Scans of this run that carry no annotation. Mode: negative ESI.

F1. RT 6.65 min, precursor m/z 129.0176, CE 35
57.0331 = 0.44 / 58.9923 = 1.00 / 67.0174 = 0.93 / 68.0489 = 0.07 / 68.9941 = 0.82 / 71.0123 = 0.04 /
73.0657 = 0.03 / 74.0232 = 0.08 / 79.9042 = 0.03 / 83.0121 = 0.08 / 85.0279 = 0.93 / 92.9263 = 0.06 /
105.0386 = 0.03 / 129.0172 = 0.17

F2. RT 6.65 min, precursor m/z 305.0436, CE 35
74.0230 = 0.07 / 78.9174 = 0.03 / 80.9150 = 0.03 / 92.9265 = 0.07 / 94.9234 = 1.00 / 99.0547 = 0.06 /
125.0331 = 0.03 / 128.0335 = 0.13 / 138.9727 = 0.03 / 143.0443 = 0.29 / 160.0057 = 0.06 / 179.0457 = 0.03 /
185.2214 = 0.03 / 196.0635 = 0.07

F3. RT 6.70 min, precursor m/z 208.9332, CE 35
58.9945 = 0.17 / 59.0123 = 0.15 / 71.0123 = 0.14 / 72.9916 = 1.00 / 75.0072 = 0.15 / 87.0072 = 0.68 /
89.0228 = 0.08 / 91.0021 = 0.23 / 92.9265 = 0.45 / 101.0228 = 0.12 / 104.9998 = 0.20 / 129.0177 = 0.13 /
135.0286 = 0.08 / 145.9632 = 0.06 / 154.9460 = 0.73 / 172.9566 = 0.69 / 173.0916 = 0.55 / 188.1441 = 0.06

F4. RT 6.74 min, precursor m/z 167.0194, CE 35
68.9941 = 0.01 / 69.0080 = 0.02 / 96.0187 = 0.09 / 97.0027 = 0.02 / 124.0135 = 0.58 / 125.0169 = 0.01 /
167.0194 = 1.00

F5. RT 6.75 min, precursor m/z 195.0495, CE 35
59.0123 = 0.09 / 71.0123 = 0.10 / 72.9915 = 0.08 / 75.0071 = 1.00 / 85.0280 = 0.06 / 87.0072 = 0.11 /
89.0228 = 0.18 / 97.0027 = 0.44 / 99.0070 = 0.04 / 101.0228 = 0.04 / 114.0293 = 0.46 / 129.0176 = 0.20 /
136.8758 = 0.04 / 140.0084 = 0.09 / 157.0350 = 0.63 / 159.0281 = 0.05 / 177.0388 = 0.27 / 195.0494 = 0.78

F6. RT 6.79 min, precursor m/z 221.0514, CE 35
54.5455 = 0.49 / 57.3114 = 0.46 / 61.0189 = 0.53 / 91.2415 = 0.65 / 92.0330 = 1.00 / 113.4313 = 0.48

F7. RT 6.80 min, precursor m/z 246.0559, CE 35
78.9173 = 0.03 / 79.9555 = 0.07 / 101.0227 = 0.03 / 124.0138 = 0.03 / 166.0527 = 0.75 / 167.0194 = 0.46 /
196.0634 = 1.00

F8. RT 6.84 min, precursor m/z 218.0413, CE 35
57.3521 = 0.58 / 61.6812 = 0.71 / 68.6835 = 0.71 / 72.9917 = 1.00 / 90.5952 = 0.71 / 101.2748 = 0.65 /
102.0269 = 0.71 / 137.8471 = 0.69

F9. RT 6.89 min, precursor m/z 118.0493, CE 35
59.0123 = 0.07 / 71.0123 = 0.03 / 72.0075 = 0.96 / 74.0231 = 1.00 / 118.0493 = 0.43

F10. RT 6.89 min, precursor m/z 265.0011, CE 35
78.9172 = 1.00 / 80.9152 = 0.07

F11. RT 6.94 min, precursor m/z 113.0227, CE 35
58.0363 = 0.05 / 59.0122 = 0.03 / 68.9940 = 0.04 / 71.0122 = 1.00 / 71.0485 = 0.07 / 72.0157 = 0.04 /
85.0237 = 0.04 / 86.0267 = 0.04 / 86.0313 = 0.11 / 87.0346 = 0.19 / 98.0228 = 0.03

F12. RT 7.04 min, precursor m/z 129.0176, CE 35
57.0330 = 0.04 / 58.9923 = 0.33 / 67.0173 = 0.10 / 68.9941 = 0.30 / 71.0121 = 0.03 / 73.0277 = 0.02 /
85.0278 = 0.10 / 88.0388 = 1.00 / 112.0391 = 0.02 / 129.0174 = 0.03

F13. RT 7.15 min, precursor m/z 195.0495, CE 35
57.0330 = 0.03 / 59.0123 = 0.17 / 71.0123 = 0.10 / 72.9915 = 0.07 / 75.0072 = 1.00 / 76.0105 = 0.03 /
85.0280 = 0.06 / 87.0072 = 0.11 / 89.0228 = 0.17 / 99.0071 = 0.06 / 101.0227 = 0.03 / 111.0071 = 0.03 /
129.0177 = 0.20 / 141.0177 = 0.03 / 159.0287 = 0.04 / 177.0389 = 0.26 / 178.0420 = 0.02 / 195.0495 = 0.75

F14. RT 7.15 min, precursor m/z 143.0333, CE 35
71.0122 = 0.51 / 72.0074 = 0.06 / 74.0231 = 0.14 / 83.0485 = 0.06 / 84.0439 = 0.25 / 87.0072 = 0.16 /
98.0229 = 0.07 / 99.0547 = 0.06 / 101.0593 = 0.07 / 101.0702 = 0.19 / 107.0235 = 0.08 / 109.0391 = 0.21 /
115.0021 = 0.24 / 125.0340 = 0.21 / 127.0496 = 1.00 / 128.0336 = 0.46 / 128.0531 = 0.13 / 129.0369 = 0.06

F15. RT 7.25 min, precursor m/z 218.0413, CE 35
51.4184 = 0.91 / 52.2217 = 0.81 / 59.8953 = 0.73 / 63.8870 = 0.74 / 89.0227 = 1.00 / 127.7225 = 0.90 /
202.2822 = 0.85

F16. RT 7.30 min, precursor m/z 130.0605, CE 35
85.0279 = 0.04 / 88.0388 = 1.00 / 89.0420 = 0.02 / 113.0341 = 0.02 / 114.0181 = 0.05

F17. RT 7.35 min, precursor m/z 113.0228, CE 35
56.0209 = 0.05 / 57.0242 = 0.05 / 57.0331 = 0.06 / 58.0364 = 0.22 / 58.0390 = 0.04 / 59.0397 = 0.08 /
68.9941 = 0.08 / 71.0122 = 0.75 / 71.0486 = 0.05 / 73.0280 = 0.05 / 85.0188 = 0.04 / 85.0234 = 0.06 /
85.0280 = 0.05 / 86.0266 = 0.13 / 86.0312 = 0.67 / 87.0347 = 1.00 / 88.0380 = 0.09 / 97.0188 = 0.10

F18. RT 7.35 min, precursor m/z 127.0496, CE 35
58.9923 = 0.04 / 68.9941 = 0.03 / 88.0170 = 0.02 / 88.0387 = 1.00

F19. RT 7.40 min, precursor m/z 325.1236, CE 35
109.0391 = 0.02 / 125.0340 = 0.03 / 127.0496 = 0.19 / 128.0335 = 0.06 / 145.0601 = 1.00

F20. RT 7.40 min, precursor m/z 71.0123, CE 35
51.5721 = 0.02 / 60.7387 = 0.02 / 60.8431 = 0.02 / 63.2566 = 0.02 / 67.1949 = 0.02 / 71.0123 = 1.00

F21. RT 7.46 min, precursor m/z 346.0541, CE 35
78.9574 = 1.00 / 96.9679 = 0.34 / 124.0058 = 0.05 / 134.0456 = 0.14 / 150.9788 = 0.05 / 165.0391 = 0.04 /
210.9997 = 0.02 / 346.0536 = 0.03

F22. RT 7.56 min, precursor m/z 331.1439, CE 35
109.0391 = 0.02 / 125.0341 = 0.03 / 127.0496 = 0.18 / 128.0336 = 0.06 / 145.0601 = 1.00

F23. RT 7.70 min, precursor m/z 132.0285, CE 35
86.0232 = 0.04 / 88.0179 = 0.02 / 88.0388 = 1.00 / 114.0183 = 0.04 / 114.0375 = 0.03 / 115.0215 = 0.04 /
132.0286 = 0.38

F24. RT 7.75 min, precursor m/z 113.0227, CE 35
58.0363 = 0.05 / 59.0397 = 0.04 / 68.9941 = 0.08 / 71.0123 = 1.00 / 71.0485 = 0.16 / 72.0157 = 0.04 /
86.0312 = 0.12 / 87.0348 = 0.20 / 88.0380 = 0.04

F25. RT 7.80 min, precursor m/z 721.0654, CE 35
285.0393 = 0.85 / 311.0187 = 0.22 / 329.0291 = 0.55 / 384.9861 = 0.31 / 401.0175 = 0.27 / 426.9966 = 0.18 /
511.0646 = 0.86 / 513.0809 = 0.16 / 525.0803 = 0.97 / 527.0958 = 0.30 / 539.0599 = 0.14 / 555.0545 = 0.36 /
557.0694 = 0.16 / 583.0485 = 0.17 / 601.0585 = 0.18 / 615.0760 = 0.24 / 641.0546 = 0.20 / 659.0654 = 1.00

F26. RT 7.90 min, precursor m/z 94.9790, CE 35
76.9684 = 1.00 / 94.9790 = 0.56

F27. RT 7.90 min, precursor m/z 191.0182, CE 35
57.0331 = 0.08 / 59.0122 = 0.09 / 71.0123 = 0.54 / 73.0278 = 0.06 / 83.0122 = 0.20 / 85.0279 = 0.28 /
87.0072 = 1.00 / 88.0105 = 0.03 / 89.0229 = 0.26 / 99.0071 = 0.06 / 101.0228 = 0.58 / 103.0017 = 0.05 /
111.0072 = 0.98 / 112.0105 = 0.07 / 129.0179 = 0.08 / 131.0434 = 0.03 / 164.9381 = 0.07 / 191.0187 = 0.07

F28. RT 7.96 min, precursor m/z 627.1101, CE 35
241.0668 = 0.03 / 267.0462 = 0.17 / 269.0620 = 0.03 / 285.0567 = 0.04 / 295.0410 = 0.19 / 313.0516 = 1.00

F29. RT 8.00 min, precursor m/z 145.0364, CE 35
57.0332 = 0.04 / 59.0125 = 0.06 / 71.0123 = 0.04 / 74.0233 = 0.08 / 75.0071 = 0.04 / 85.0279 = 0.27 /
85.0475 = 0.04 / 87.0071 = 0.45 / 102.0544 = 1.00 / 103.0388 = 0.06 / 103.0578 = 0.08 / 126.0375 = 0.04 /
128.0336 = 0.58 / 128.0530 = 0.21 / 129.0177 = 0.11 / 129.0366 = 0.15 / 129.0565 = 0.08 / 130.0408 = 0.05

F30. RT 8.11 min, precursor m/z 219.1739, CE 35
219.0836 = 0.01 / 219.1285 = 0.01 / 219.1741 = 1.00 / 219.2525 = 0.01

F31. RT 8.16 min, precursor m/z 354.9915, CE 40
74.0231 = 0.05 / 86.0231 = 0.07 / 88.0388 = 0.09 / 114.0543 = 0.04 / 151.9492 = 0.07 / 153.9649 = 0.06 /
155.0810 = 0.19 / 157.0966 = 0.12 / 194.9913 = 0.03 / 213.9498 = 0.20 / 221.0070 = 0.03 / 223.0229 = 0.04 /
238.9818 = 0.05 / 250.9815 = 0.04 / 264.9973 = 1.00 / 267.0124 = 0.07 / 268.9925 = 0.03 / 296.9867 = 0.04

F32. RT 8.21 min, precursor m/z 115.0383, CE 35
59.0122 = 0.05 / 60.9916 = 0.26 / 71.0121 = 0.07 / 72.0077 = 0.03 / 72.9680 = 0.08 / 73.0279 = 1.00 /
74.0231 = 0.08 / 74.0312 = 0.04 / 74.9919 = 0.03 / 75.8728 = 0.03 / 87.0070 = 0.03 / 89.0407 = 0.03

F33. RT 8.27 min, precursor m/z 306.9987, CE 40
62.9285 = 0.25 / 64.9443 = 0.32 / 74.0232 = 0.11 / 80.9390 = 0.41 / 91.9550 = 0.14 / 94.9182 = 0.37 /
95.9263 = 0.59 / 96.9338 = 0.15 / 105.9339 = 0.11 / 105.9710 = 0.52 / 128.0333 = 0.15 / 129.0371 = 0.13 /
143.0443 = 0.35 / 146.9972 = 0.96 / 155.0811 = 0.09 / 175.0286 = 1.00 / 193.9506 = 0.17 / 219.0188 = 0.10

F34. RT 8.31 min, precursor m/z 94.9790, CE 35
76.9684 = 1.00 / 94.9789 = 0.51

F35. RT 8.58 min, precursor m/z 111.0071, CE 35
56.8913 = 0.09 / 68.9942 = 1.00 / 69.0329 = 0.11 / 69.0524 = 0.15 / 85.0279 = 0.32

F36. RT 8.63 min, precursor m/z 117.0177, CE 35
60.9916 = 0.04 / 72.9682 = 0.02 / 73.0279 = 1.00 / 74.0313 = 0.04 / 99.0071 = 0.09 / 117.0177 = 0.22

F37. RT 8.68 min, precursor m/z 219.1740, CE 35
219.0941 = 0.01 / 219.1282 = 0.01 / 219.1741 = 1.00 / 219.2098 = 0.01 / 219.2666 = 0.01

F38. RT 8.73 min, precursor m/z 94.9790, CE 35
76.9684 = 1.00 / 94.9789 = 0.49

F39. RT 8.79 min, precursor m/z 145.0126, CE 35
57.0331 = 0.08 / 71.0122 = 0.02 / 73.0279 = 0.14 / 101.0227 = 1.00 / 102.0259 = 0.08 / 145.0127 = 0.09

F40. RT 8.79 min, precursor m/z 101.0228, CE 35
56.9943 = 1.00 / 57.0331 = 0.06 / 60.9916 = 0.47 / 71.8763 = 0.05 / 73.0278 = 0.08 / 101.0227 = 0.50

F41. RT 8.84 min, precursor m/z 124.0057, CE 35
78.9573 = 0.12 / 79.9557 = 0.31 / 83.0129 = 0.11 / 94.0280 = 0.29 / 124.0056 = 1.00

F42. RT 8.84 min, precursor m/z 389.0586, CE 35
75.0071 = 0.07 / 88.0388 = 0.31 / 114.0544 = 0.07 / 132.0285 = 0.06 / 143.0807 = 0.05 / 157.0966 = 0.31 /
159.1122 = 0.87 / 171.0757 = 0.07 / 185.0916 = 0.09 / 187.0708 = 0.13 / 189.0864 = 0.05 / 201.0865 = 0.32 /
203.1023 = 0.15 / 215.0660 = 0.12 / 229.0815 = 0.05 / 247.0922 = 0.19 / 273.0716 = 0.64 / 291.0822 = 1.00

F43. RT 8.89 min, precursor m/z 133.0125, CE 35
71.0122 = 0.43 / 72.0156 = 0.04 / 72.9915 = 0.09 / 89.0228 = 0.07 / 115.0020 = 1.00 / 116.0053 = 0.13 /
133.0125 = 0.42

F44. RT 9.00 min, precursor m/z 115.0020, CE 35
68.9940 = 0.03 / 71.0122 = 1.00 / 71.0487 = 0.04 / 72.0157 = 0.06 / 115.0020 = 0.14

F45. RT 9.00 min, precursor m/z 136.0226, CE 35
73.0190 = 0.21 / 73.9949 = 0.04 / 74.0223 = 0.22 / 74.9982 = 0.05 / 78.9574 = 0.08 / 91.0295 = 0.04 /
92.0329 = 0.04 / 118.0121 = 1.00 / 119.0154 = 0.07 / 136.0226 = 0.40

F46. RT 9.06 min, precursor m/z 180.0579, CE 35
66.0123 = 0.12 / 78.9573 = 0.71 / 96.9680 = 0.35 / 118.9501 = 1.00 / 136.9605 = 0.89

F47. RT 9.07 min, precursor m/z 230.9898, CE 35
71.0123 = 0.06 / 79.9558 = 0.02 / 107.0485 = 0.15 / 115.0021 = 0.36 / 133.0125 = 1.00 / 151.0385 = 0.07 /
187.0055 = 0.07

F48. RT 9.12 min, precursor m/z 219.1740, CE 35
219.0939 = 0.01 / 219.1742 = 1.00 / 219.2113 = 0.01 / 219.2174 = 0.01 / 219.2671 = 0.01

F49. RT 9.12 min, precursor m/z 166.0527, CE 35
68.9942 = 0.19 / 79.9557 = 0.35 / 80.9636 = 0.04 / 122.0310 = 0.02 / 166.0527 = 1.00

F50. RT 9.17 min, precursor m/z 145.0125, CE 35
53.0759 = 0.02 / 56.9943 = 0.17 / 57.0332 = 0.05 / 60.9919 = 0.03 / 71.0125 = 0.04 / 73.0279 = 0.14 /
74.0232 = 0.06 / 83.0123 = 0.03 / 83.0488 = 0.06 / 86.0232 = 0.04 / 101.0227 = 1.00 / 101.0493 = 0.03 /
101.0595 = 0.11 / 102.0263 = 0.09 / 145.0134 = 0.11

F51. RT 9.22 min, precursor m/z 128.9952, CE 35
57.0330 = 0.03 / 58.9923 = 0.77 / 60.0068 = 0.02 / 67.0175 = 0.03 / 68.9941 = 0.69 / 79.9556 = 0.06 /
85.0278 = 0.06 / 98.8873 = 0.02 / 106.0859 = 0.02 / 128.9951 = 1.00

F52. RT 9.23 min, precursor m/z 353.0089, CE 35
78.9577 = 0.03 / 114.9501 = 0.03 / 156.9348 = 0.11 / 183.9715 = 0.03 / 193.9928 = 0.02 / 211.9673 = 0.07 /
236.9016 = 0.39 / 236.9983 = 0.02 / 237.0346 = 0.13 / 254.9124 = 0.06 / 263.0015 = 0.04 / 265.0298 = 1.00 /
283.0402 = 0.03 / 309.0194 = 0.28 / 353.0086 = 0.04

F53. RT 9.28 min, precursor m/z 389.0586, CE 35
75.0072 = 0.07 / 88.0388 = 0.34 / 114.0543 = 0.07 / 132.0284 = 0.05 / 143.0809 = 0.05 / 157.0966 = 0.31 /
159.1123 = 0.86 / 171.0760 = 0.06 / 185.0916 = 0.09 / 187.0708 = 0.12 / 189.0866 = 0.04 / 201.0865 = 0.31 /
203.1022 = 0.15 / 215.0660 = 0.12 / 229.0818 = 0.06 / 247.0921 = 0.16 / 273.0716 = 0.57 / 291.0822 = 1.00

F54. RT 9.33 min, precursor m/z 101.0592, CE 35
56.9943 = 0.78 / 60.9916 = 0.39 / 71.0123 = 0.03 / 73.0279 = 0.02 / 95.0364 = 0.02 / 99.0411 = 0.03 /
101.0591 = 1.00

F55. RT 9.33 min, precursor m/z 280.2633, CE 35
58.0283 = 1.00 / 65.9978 = 0.09 / 78.9574 = 0.33 / 85.0237 = 0.10 / 150.1770 = 0.09 / 164.8830 = 0.10 /
166.8307 = 0.10 / 261.9010 = 0.17 / 262.8991 = 0.55 / 280.2635 = 0.94

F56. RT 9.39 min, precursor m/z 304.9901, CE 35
75.0071 = 0.10 / 89.0227 = 0.02 / 96.9584 = 0.06 / 135.0282 = 1.00

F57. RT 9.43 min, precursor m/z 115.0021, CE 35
71.0122 = 1.00 / 71.0486 = 0.04 / 72.0157 = 0.07 / 115.0021 = 0.09

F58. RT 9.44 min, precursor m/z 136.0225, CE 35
72.9915 = 0.03 / 73.0190 = 0.24 / 73.9949 = 0.07 / 74.0223 = 0.21 / 74.9982 = 0.05 / 75.0071 = 0.14 /
76.0105 = 0.17 / 78.9574 = 0.15 / 91.0295 = 0.04 / 92.0327 = 0.04 / 96.9679 = 0.03 / 118.0121 = 1.00 /
118.9499 = 0.02 / 119.0155 = 0.08 / 136.0226 = 0.39

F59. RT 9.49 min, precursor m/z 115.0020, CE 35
52.0075 = 0.08 / 59.0123 = 0.17 / 60.9916 = 1.00 / 72.9681 = 0.28 / 73.0190 = 0.10 / 73.0279 = 0.73

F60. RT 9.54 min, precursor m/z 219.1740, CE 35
219.0936 = 0.01 / 219.1301 = 0.01 / 219.1741 = 1.00 / 219.2089 = 0.01 / 219.2440 = 0.01 / 219.2670 = 0.01

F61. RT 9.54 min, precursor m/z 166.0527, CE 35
68.9942 = 0.17 / 79.9557 = 0.34 / 80.9634 = 0.03 / 122.0312 = 0.02 / 166.0527 = 1.00

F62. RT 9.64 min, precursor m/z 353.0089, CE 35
114.9500 = 0.02 / 183.9715 = 0.03 / 211.9669 = 0.07 / 221.0401 = 0.02 / 236.9997 = 0.03 / 237.0348 = 0.14 /
265.0298 = 1.00 / 283.0405 = 0.02 / 309.0196 = 0.29 / 353.0095 = 0.04

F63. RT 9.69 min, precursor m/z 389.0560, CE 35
75.0072 = 0.06 / 88.0388 = 0.33 / 114.0544 = 0.05 / 132.0285 = 0.05 / 143.0809 = 0.06 / 157.0967 = 0.35 /
159.1123 = 0.80 / 171.0760 = 0.07 / 185.0918 = 0.08 / 187.0708 = 0.10 / 189.0866 = 0.06 / 201.0865 = 0.30 /
203.1023 = 0.15 / 215.0659 = 0.11 / 229.0815 = 0.06 / 247.0923 = 0.19 / 273.0717 = 0.58 / 291.0823 = 1.00

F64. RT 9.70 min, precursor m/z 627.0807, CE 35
88.0388 = 0.30 / 143.0808 = 0.06 / 157.0967 = 0.30 / 159.1124 = 0.82 / 185.0916 = 0.08 / 187.0709 = 0.09 /
201.0866 = 0.29 / 203.1023 = 0.17 / 215.0661 = 0.12 / 229.0817 = 0.07 / 247.0925 = 0.26 / 265.0300 = 0.51 /
273.0718 = 0.56 / 291.0824 = 1.00 / 309.0197 = 0.95 / 336.0067 = 0.09 / 353.0091 = 0.12 / 367.9960 = 0.17

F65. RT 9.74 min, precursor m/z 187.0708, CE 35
86.0233 = 0.02 / 88.0388 = 1.00 / 96.9679 = 0.02 / 100.0387 = 0.03 / 132.0288 = 0.05 / 143.0809 = 0.19 /
187.0706 = 0.07

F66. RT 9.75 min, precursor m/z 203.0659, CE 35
59.0123 = 0.03 / 88.0388 = 0.12 / 113.0705 = 0.02 / 114.0545 = 0.04 / 115.0861 = 1.00 / 141.0652 = 0.09 /
157.0600 = 0.03 / 159.0759 = 0.48 / 159.1124 = 0.07 / 185.0552 = 0.09 / 203.0658 = 0.12

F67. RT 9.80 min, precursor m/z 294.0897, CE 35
75.0070 = 0.17 / 86.0231 = 0.13 / 88.0388 = 0.78 / 89.0421 = 0.38 / 90.0429 = 0.20 / 157.0966 = 0.31 /
158.1003 = 0.61 / 159.1127 = 0.42 / 160.1045 = 0.17 / 160.1162 = 1.00 / 161.1181 = 0.18 / 162.1205 = 0.32 /
186.0950 = 0.15 / 202.0901 = 0.25 / 204.0923 = 0.20 / 218.0740 = 0.24 / 276.0793 = 0.53 / 294.0897 = 0.43

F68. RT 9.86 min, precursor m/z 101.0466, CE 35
56.9943 = 1.00 / 59.0124 = 0.04 / 59.9838 = 0.05 / 60.9916 = 0.55 / 71.0124 = 0.03 / 72.0073 = 0.04 /
86.0233 = 0.15 / 88.0389 = 0.49 / 99.0292 = 0.03 / 99.0409 = 0.06

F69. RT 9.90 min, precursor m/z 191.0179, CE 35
57.0330 = 0.04 / 85.0279 = 0.30 / 86.0313 = 0.04 / 87.0072 = 0.50 / 88.0103 = 0.03 / 111.0071 = 1.00 /
112.0105 = 0.11 / 129.0177 = 0.08 / 191.0187 = 0.07

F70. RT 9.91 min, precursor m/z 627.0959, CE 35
88.0387 = 0.29 / 157.0966 = 0.21 / 159.1124 = 0.77 / 171.0759 = 0.07 / 185.0918 = 0.08 / 187.0711 = 0.09 /
201.0869 = 0.24 / 203.1023 = 0.19 / 215.0671 = 0.11 / 229.0815 = 0.08 / 247.0924 = 0.20 / 265.0298 = 0.58 /
273.0719 = 0.55 / 291.0825 = 1.00 / 309.0196 = 0.88 / 336.0063 = 0.08 / 353.0083 = 0.17 / 367.9969 = 0.19

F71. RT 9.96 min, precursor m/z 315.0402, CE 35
172.0184 = 0.02 / 173.9973 = 0.02 / 199.0289 = 0.08 / 227.0605 = 0.09 / 229.0391 = 0.04 / 243.0643 = 0.04 /
257.0352 = 0.01 / 269.0445 = 0.04 / 271.0505 = 0.49 / 287.0559 = 0.01 / 289.0609 = 0.17 / 297.0398 = 0.01 /
315.0402 = 1.00

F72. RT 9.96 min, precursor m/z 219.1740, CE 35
219.0854 = 0.01 / 219.1311 = 0.01 / 219.1741 = 1.00 / 219.2500 = 0.01

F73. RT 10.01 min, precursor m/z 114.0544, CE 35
53.0312 = 0.04 / 59.9547 = 0.05 / 68.9945 = 0.09 / 71.0123 = 1.00 / 71.0490 = 0.08 / 114.0545 = 0.43

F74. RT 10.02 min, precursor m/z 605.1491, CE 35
86.9673 = 0.06 / 114.0544 = 0.10 / 126.0155 = 0.11 / 154.0470 = 0.35 / 171.0733 = 0.05 / 179.0787 = 0.04 /
198.0374 = 0.05 / 207.0737 = 0.09 / 209.0539 = 0.04 / 211.0689 = 0.07 / 223.0690 = 0.16 / 225.0845 = 1.00 /
237.0482 = 0.10 / 255.0585 = 0.05 / 267.0462 = 0.09 / 269.0748 = 0.29 / 295.0397 = 0.07 / 313.0644 = 0.99

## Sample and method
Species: Mus musculus
Mass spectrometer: Thermo Q Exactive Orbitrap
Sample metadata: time: embryonic day 15; genotype: wild type dam; material: maternal serum; health: normal pregnancy (euglycemic); treatment: 13C-glucose infusion of dam for 3 hours; chromatography: HILIC; SeQuant ZIC-HILIC (150 x 2.1mm,5um)
Title: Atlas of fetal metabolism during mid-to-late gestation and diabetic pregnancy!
